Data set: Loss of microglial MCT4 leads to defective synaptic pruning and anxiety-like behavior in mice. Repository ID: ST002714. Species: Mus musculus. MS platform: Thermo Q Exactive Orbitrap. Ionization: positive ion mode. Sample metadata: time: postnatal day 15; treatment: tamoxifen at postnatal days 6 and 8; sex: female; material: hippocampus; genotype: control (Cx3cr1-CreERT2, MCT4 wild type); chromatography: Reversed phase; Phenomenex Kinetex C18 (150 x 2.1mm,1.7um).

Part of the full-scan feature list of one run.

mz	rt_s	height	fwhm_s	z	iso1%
166.087	68	1.9e6	18	1	10
120.081	68	1.8e6	19	1	7
98.512	69	2.0e7	4	-	-
102.034	69	2.2e7	3	1	0
90.526	69	1.4e7	3	-	-
89.507	69	5.5e6	1	-	-
81.521	69	4.5e6	3	-	-
154.990	70	2.7e7	39	-	-
113.964	70	1.8e7	9	-	-
83.060	70	1.6e7	3	-	-
125.986	70	4.0e6	51	-	-
143.040	70	1.8e6	9	-	-
111.039	70	2.9e6	12	-	-
139.018	71	3.0e6	16	1	4
110.020	71	3.4e7	25	1	0
98.512	71	2.1e7	3	-	-
83.060	71	1.5e7	1	-	-
81.521	71	4.5e6	2	-	-
159.969	71	2.5e6	2	-	-
99.014	71	1.3e6	60	-	-
102.034	71	2.3e7	4	-	-
90.526	71	1.3e7	4	-	-
167.013	71	5.9e6	37	-	-
97.992	71	2.6e6	45	-	-
109.023	71	2.1e6	14	1	9
102.536	71	2.0e6	24	-	-
158.003	71	1.4e6	44	-	-
97.515	71	1.3e6	44	-	-
83.060	72	1.5e7	1	-	-
113.964	73	1.8e7	2	-	-
83.060	73	1.4e7	4	-	-
159.969	73	2.6e6	2	-	-
98.512	75	2.0e7	5	-	-
89.507	75	5.3e6	5	-	-
83.061	75	7.8e6	1	-	-
83.060	77	9.1e6	1	-	-
159.969	77	3.0e6	4	-	-
113.964	79	1.7e7	5	-	-
70.013	79	1.4e6	10	-	-
98.512	80	2.0e7	3	-	-
89.507	80	4.1e6	4	-	-
70.013	80	1.5e6	2	-	-
79.018	82	2.7e6	29	-	-
70.013	83	1.4e6	17	-	-
91.028	83	8.8e5	57	-	-
113.964	83	1.9e7	4	-	-
141.959	83	6.9e6	43	1	3
159.969	83	4.2e6	5	-	-
143.997	83	2.3e6	43	-	-
120.024	83	1.2e6	47	-	-
88.023	83	9.1e5	21	-	-
89.507	85	4.1e6	1	-	-
113.964	85	1.7e7	3	-	-
159.969	85	3.8e6	3	-	-
81.521	85	3.6e6	7	-	-
89.507	87	4.2e6	3	-	-
99.531	88	2.8e6	28	-	-
89.507	89	4.6e6	1	-	-
81.521	89	3.6e6	3	-	-
159.969	89	3.6e6	4	1	3
139.018	89	2.0e6	5	-	-
98.512	90	2.1e7	7	-	-
89.507	91	5.0e6	2	-	-
182.985	91	1.6e7	58	-	-
83.060	91	9.6e6	2	-	-
139.018	91	2.6e6	12	-	-
90.526	92	1.2e7	4	-	-
158.962	92	1.3e6	45	-	-
98.512	92	2.1e7	7	-	-
102.034	93	1.1e7	2	-	-
97.515	93	1.4e6	12	-	-
83.060	94	1.2e7	3	-	-
111.968	94	1.1e6	55	-	-
180.990	94	9.2e5	58	-	-
131.974	95	7.2e6	54	-	-
111.039	95	2.0e6	3	-	-
102.034	96	1.3e7	1	-	-
90.526	96	9.9e6	3	-	-
143.997	96	1.5e6	3	-	-
83.060	96	1.2e7	3	-	-
89.507	96	4.4e6	2	-	-
159.969	98	3.1e6	5	-	-
220.118	99	9.0e5	11	1	10
83.061	100	9.0e6	2	-	-
90.526	100	7.2e6	2	-	-
194.118	100	2.9e6	2	1	11
83.060	101	1.8e7	2	-	-
113.964	101	1.7e7	4	-	-
98.512	102	2.0e7	6	1	0
298.097	102	1.6e6	1	-	-
239.149	102	9.7e5	1	-	-
232.154	102	9.3e5	2	-	-
83.061	103	2.3e7	1	-	-
153.139	103	2.6e6	2	1	8
188.071	103	9.9e6	1	1	10
205.097	103	8.9e6	1	1	12
111.039	103	2.7e6	9	-	-
81.521	103	2.6e6	6	-	-
300.202	103	8.3e5	1	-	-
83.060	104	4.1e7	2	-	-
344.228	104	1.1e6	1	-	-
98.512	104	1.5e7	5	-	-
246.170	104	1.2e6	1	-	-
102.034	105	2.4e7	9	1	0
81.521	105	2.6e6	2	-	-
130.159	105	1.4e6	1	-	-
109.522	105	1.2e6	9	-	-
110.020	106	8.6e7	9	1	0
154.990	106	5.2e7	9	1	4
89.507	106	9.3e6	7	-	-
139.018	106	7.0e6	7	1	4
122.547	106	5.4e6	8	-	-
109.023	106	5.3e6	8	1	2
152.995	106	3.5e6	8	-	-
97.992	106	2.3e6	16	-	-
111.519	106	1.5e6	10	-	-
138.996	106	1.5e6	8	1	4
144.982	106	1.3e6	11	1	5
137.988	106	1.2e6	9	-	-
155.991	106	8.7e5	11	-	-
139.988	106	8.6e5	17	-	-
201.160	107	3.0e6	1	-	-
110.522	107	7.7e6	8	-	-
114.074	107	1.4e6	3	-	-
69.045	107	9.1e5	10	-	-
198.128	108	8.6e5	1	-	-
83.061	108	8.1e7	2	-	-
615.404	109	9.8e6	1	1	34
196.017	109	6.4e6	8	1	6
637.386	109	1.3e6	1	1	35
83.060	109	1.3e8	3	1	5
335.165	109	5.4e6	1	2	37
327.179	109	1.5e6	1	2	35
131.534	109	1.0e6	9	-	-
105.042	109	9.9e5	6	-	-
224.012	109	9.6e5	6	1	8
84.058	109	9.6e5	10	-	-
281.190	109	9.2e5	1	2	45
130.534	109	1.7e6	9	-	-
102.034	110	1.1e7	3	-	-
114.074	110	1.9e6	6	-	-
76.039	110	1.7e6	6	-	-
83.060	111	9.5e7	2	-	-
404.222	112	9.1e5	2	1	32
154.990	112	1.9e7	2	-	-
83.060	113	1.1e8	2	1	5
407.756	114	8.4e5	6	-	-
183.078	114	3.0e6	2	1	7
83.060	115	9.7e7	3	-	-
89.507	115	1.8e6	3	-	-
83.060	117	6.5e7	3	-	-
760.586	117	4.4e6	9	1	47
154.990	117	3.2e6	2	-	-
782.570	117	2.6e6	9	1	50
810.601	117	8.3e5	8	1	47
808.586	117	8.3e5	8	1	51
83.060	118	3.7e7	2	1	0
83.060	119	3.2e7	3	1	6
83.060	124	4.6e6	4	-	-
83.060	132	2.1e6	2	1	0
83.060	138	2.4e6	7	-	-
83.060	142	2.6e6	5	-	-
83.060	152	2.7e6	5	-	-
83.060	155	2.8e6	4	1	0
144.982	158	8.9e5	3	-	-
83.060	160	2.7e6	3	-	-
83.060	167	2.8e6	8	1	0
282.279	170	4.2e6	2	1	20
83.060	174	2.4e6	3	1	0
83.060	183	1.9e6	3	-	-
83.060	185	1.7e6	3	-	-
144.982	189	8.4e5	9	-	-
83.060	191	2.1e6	7	-	-
144.982	191	1.1e6	5	-	-
144.982	196	8.7e5	2	-	-
83.060	197	1.7e6	10	1	0
144.982	202	1.2e6	2	-	-
105.042	204	8.3e5	2	-	-
144.982	206	2.3e6	7	-	-
105.042	209	1.4e6	12	1	4
144.982	210	2.6e6	6	1	4
146.981	212	9.8e5	6	-	-
83.060	212	1.7e6	9	-	-
144.982	221	1.4e6	3	-	-
83.060	222	2.5e6	7	1	0
226.952	226	7.3e6	1	-	-
362.926	226	2.0e6	1	-	-
372.232	226	1.3e6	2	1	26
782.569	226	9.3e5	2	1	55
105.042	227	1.6e7	1	1	4
69.045	227	6.7e6	1	1	3
102.034	227	5.8e6	1	-	-
247.167	227	3.2e6	1	-	-
158.964	227	3.0e6	1	-	-
304.894	227	2.9e6	1	-	-
150.128	227	2.8e6	2	1	10
122.097	227	2.1e6	2	-	-
112.019	227	2.1e6	2	-	-
101.071	227	2.0e6	2	-	-
124.087	227	1.8e6	2	-	-
113.071	227	1.5e6	1	-	-
760.586	227	1.1e6	4	1	43
102.128	227	1.0e6	2	-	-
171.993	227	9.7e5	1	-	-
136.112	227	8.6e5	2	-	-
236.907	227	8.6e5	1	-	-
132.003	227	8.3e5	1	-	-
89.507	227	4.0e7	1	-	-
109.522	227	2.1e7	2	-	-
153.139	227	1.1e7	2	1	9
181.988	227	4.5e6	2	-	-
74.097	227	1.9e6	1	-	-
209.946	227	1.5e6	1	-	-
355.876	227	1.5e6	1	-	-
90.507	227	1.4e6	2	-	-
74.060	227	8.7e5	2	-	-
132.531	227	9.2e6	1	-	-
153.994	227	3.7e6	2	-	-
327.918	227	2.1e6	2	-	-
89.008	227	1.4e6	2	-	-
182.985	228	1.7e8	4	1	5
138.996	228	5.4e7	4	1	4
205.017	228	4.3e7	3	1	7
328.915	228	4.1e7	2	1	9
144.982	228	3.5e7	2	1	4
131.534	228	2.9e7	4	1	1
130.534	228	2.7e7	3	-	-
139.988	228	2.1e7	4	1	4
224.012	228	2.0e7	4	1	8
111.519	228	2.0e7	5	1	7
163.991	228	1.3e7	3	1	4
137.988	228	1.2e7	4	1	6
141.959	228	1.1e7	4	1	3
180.022	228	1.1e7	4	-	-
312.943	228	1.0e7	2	1	9
180.990	228	9.9e6	4	1	5
181.015	228	9.6e6	3	1	6
287.889	228	9.2e6	2	1	6
169.978	228	7.5e6	4	-	-
326.920	228	5.0e6	2	-	-
97.969	228	5.0e6	2	-	-
156.991	228	4.6e6	1	-	-
128.951	228	4.2e6	5	-	-
68.993	228	4.2e6	2	-	-
94.045	228	4.2e6	2	-	-
185.984	228	3.6e6	4	1	5
104.030	228	3.5e6	1	-	-
271.916	228	3.5e6	4	-	-
407.756	228	3.3e6	4	1	14
140.986	228	3.1e6	4	-	-
132.035	228	2.9e6	3	-	-
186.981	228	2.7e6	4	-	-
137.000	228	2.7e6	4	-	-
203.022	228	2.6e6	3	1	9
331.913	228	2.5e6	1	-	-
131.035	228	2.5e6	3	-	-
111.984	228	2.1e6	4	-	-
418.748	228	1.9e6	4	2	49
179.014	228	1.8e6	3	-	-
458.873	228	1.6e6	2	-	-
209.013	228	1.6e6	3	-	-
157.006	228	1.5e6	4	-	-
129.536	228	1.4e6	3	-	-
208.015	228	1.4e6	3	-	-
155.987	228	1.3e6	6	-	-
228.008	228	1.1e6	4	-	-
332.911	228	1.1e6	2	-	-
143.981	228	1.1e6	4	-	-
133.033	228	1.0e6	3	-	-
91.505	228	1.0e6	2	-	-
246.862	228	9.1e5	2	-	-
198.017	228	8.7e5	8	-	-
135.992	228	8.3e5	4	-	-
102.030	228	8.2e5	1	-	-
110.020	228	7.8e8	5	1	0
110.521	228	7.4e7	3	-	-
122.547	228	7.4e7	5	1	0
109.023	228	4.9e7	5	1	2
81.521	228	1.7e7	2	-	-
102.536	228	1.3e7	5	-	-
123.049	228	7.7e6	4	-	-
208.039	228	7.7e6	5	-	-
174.999	228	5.8e6	4	-	-
90.008	228	4.0e6	2	-	-
109.524	228	3.4e6	5	1	5
90.507	228	3.1e6	4	-	-
113.017	228	2.7e6	5	-	-
194.022	228	2.2e6	6	-	-
168.016	228	2.0e6	4	1	10
154.486	228	1.8e6	4	-	-
153.011	228	1.6e6	4	-	-
154.984	228	1.6e6	2	-	-
222.016	228	1.5e6	3	-	-
285.893	228	1.4e6	2	-	-
91.006	228	1.3e6	1	-	-
96.961	228	1.2e6	3	-	-
399.770	228	1.1e6	4	-	-
82.022	228	9.9e5	5	-	-
190.957	228	9.6e5	2	-	-
102.038	228	9.4e5	2	-	-
417.847	228	9.0e5	2	-	-
97.969	229	3.8e6	3	-	-
408.257	229	2.1e6	4	-	-
431.755	229	9.7e5	4	-	-
129.959	229	8.6e5	4	-	-
84.057	229	8.3e5	3	-	-
90.007	229	1.3e6	3	-	-
111.039	229	1.3e7	3	-	-
91.006	229	1.1e6	2	-	-
89.507	229	6.1e7	2	-	-
110.519	229	6.4e6	3	-	-
110.016	229	5.3e6	5	-	-
110.024	229	4.7e6	3	-	-
68.993	229	4.1e6	2	-	-
94.045	229	3.6e6	5	-	-
110.017	229	3.5e6	4	-	-
104.030	229	3.2e6	5	-	-
111.522	229	3.1e6	4	-	-
200.996	229	1.9e6	4	-	-
116.524	229	1.0e6	6	-	-
175.492	229	9.7e5	4	-	-
103.032	229	9.5e5	4	-	-
123.046	229	9.3e5	6	-	-
102.034	230	1.6e8	7	-	-
83.060	230	1.4e8	2	1	0
167.013	230	3.5e7	6	-	-
98.512	230	2.7e7	5	-	-
90.526	230	4.9e6	5	-	-
318.887	230	2.3e6	4	-	-
157.989	230	1.9e6	8	-	-
102.533	230	1.8e6	5	-	-
149.988	230	1.1e6	5	-	-
108.023	230	9.6e5	5	-	-
91.505	230	9.2e5	2	-	-
182.994	230	9.0e5	4	-	-
154.990	230	2.1e8	8	1	4
196.017	230	3.9e7	5	1	5
139.018	230	3.5e7	8	1	4
113.964	230	2.2e7	11	-	-
152.995	230	1.3e7	8	1	5
130.522	230	2.3e6	7	-	-
97.515	230	1.5e6	5	-	-
199.015	230	1.3e6	8	-	-
110.027	230	1.1e6	4	-	-
320.884	230	8.6e5	3	-	-
172.957	230	1.2e7	4	1	4
213.983	230	1.1e7	3	1	5
97.991	230	8.8e6	9	1	2
125.986	230	4.3e6	5	-	-
180.045	230	4.2e6	8	1	8
155.991	230	4.0e6	8	-	-
110.024	230	3.7e6	3	-	-
167.999	230	3.2e6	6	-	-
223.988	230	2.6e6	16	-	-
158.986	230	2.2e6	8	-	-
119.026	230	1.1e6	6	-	-
178.991	230	1.0e6	7	-	-
84.057	230	9.1e5	3	-	-
84.064	231	6.7e6	16	-	-
165.983	231	1.0e6	7	-	-
111.039	231	8.2e6	10	-	-
90.009	231	2.0e6	5	-	-
83.060	232	1.2e8	2	-	-
88.509	232	2.0e6	3	-	-
90.507	232	1.3e6	8	-	-
123.055	232	1.0e6	3	-	-
89.507	234	2.7e7	2	-	-
109.023	234	1.7e7	7	-	-
81.521	234	8.6e6	7	-	-
90.526	234	4.0e6	2	-	-
68.993	234	1.8e6	2	-	-
199.030	234	2.1e6	14	-	-
110.016	236	1.6e6	6	-	-
83.060	237	1.1e8	3	-	-
84.058	237	8.8e5	8	-	-
102.034	237	6.8e7	11	-	-
88.509	237	1.1e6	2	-	-
98.512	238	1.6e7	11	-	-
110.016	239	1.4e6	8	-	-
83.060	239	9.8e7	4	-	-
89.507	239	1.8e7	2	-	-
113.964	239	1.4e7	2	-	-
81.521	239	6.7e6	2	-	-
76.039	239	2.5e6	10	-	-
123.055	239	1.9e6	8	-	-
171.035	239	1.7e6	18	1	6
88.509	239	1.0e6	3	-	-
97.991	240	6.7e6	15	-	-
143.040	240	4.6e6	8	1	4
109.023	241	9.8e6	10	-	-
81.521	241	6.9e6	3	-	-
111.039	242	6.8e6	10	-	-
83.060	243	7.9e7	4	-	-
113.964	243	1.3e7	3	-	-
68.993	243	9.0e5	1	-	-
81.521	244	6.0e6	2	-	-
68.993	244	9.9e5	2	-	-
88.509	244	8.6e5	8	-	-
110.522	245	1.1e7	7	-	-
89.507	246	1.4e7	3	-	-
